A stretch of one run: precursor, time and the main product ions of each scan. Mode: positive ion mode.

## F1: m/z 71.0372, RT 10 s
53.003|2282;
53.039|9999;
67.385|915

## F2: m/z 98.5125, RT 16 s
56.965|9999;
72.938|835;
77.999|1092;
87.004|6572;
90.948|456;
96.010|782

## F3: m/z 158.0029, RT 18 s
78.998|2254;
84.960|280;
97.008|6254;
106.992|5800;
111.968|256;
125.003|9999;
130.008|280;
148.018|305;
158.003|258

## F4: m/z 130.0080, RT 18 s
60.987|382;
74.024|250;
78.998|1920;
84.045|1368;
88.953|1877;
97.008|9999;
102.013|274;
106.963|415;
120.024|2590;
130.008|330

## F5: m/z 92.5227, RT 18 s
56.965|417;
59.962|407;
60.958|9999;
72.009|400;
81.015|1687;
90.020|818

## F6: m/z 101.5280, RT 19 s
56.965|9999;
70.013|1789;
79.018|5922;
88.023|1957;
97.008|450

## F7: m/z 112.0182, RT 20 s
56.050|381;
56.965|1153;
61.040|259;
67.055|284;
68.008|346;
70.066|247;
70.942|1959;
70.958|247;
77.013|968;
79.997|391;
84.045|349;
84.081|623;
88.005|649;
88.953|858;
89.002|9999;
97.010|453;
98.008|6576;
107.013|274

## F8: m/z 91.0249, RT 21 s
56.965|9999;
70.013|322;
79.018|1156;
88.023|597

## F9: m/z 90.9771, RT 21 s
56.965|9999;
70.013|421;
79.018|1548;
88.024|627

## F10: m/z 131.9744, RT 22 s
60.987|306;
69.070|295;
78.998|620;
80.993|404;
86.097|4863;
97.008|1388;
99.004|5659;
104.009|400;
122.019|9999

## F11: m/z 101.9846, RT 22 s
56.965|9999;
70.013|1296;
79.018|5712;
88.024|2597;
97.008|256

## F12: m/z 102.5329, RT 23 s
56.965|9999;
70.013|1299;
79.018|4426;
84.960|280;
88.024|2068;
97.008|242

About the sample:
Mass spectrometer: Q Exactive Plus
Study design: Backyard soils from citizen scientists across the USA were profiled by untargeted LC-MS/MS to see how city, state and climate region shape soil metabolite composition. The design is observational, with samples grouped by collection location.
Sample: material: backyard soil; extract: methanol/dichloromethane/ethyl acetate/acetonitrile 1:1:1:1; method: C18 reverse phase, positive mode, Q Exactive Plus
Title: Universtiy of Oklahoma USA soils 2019
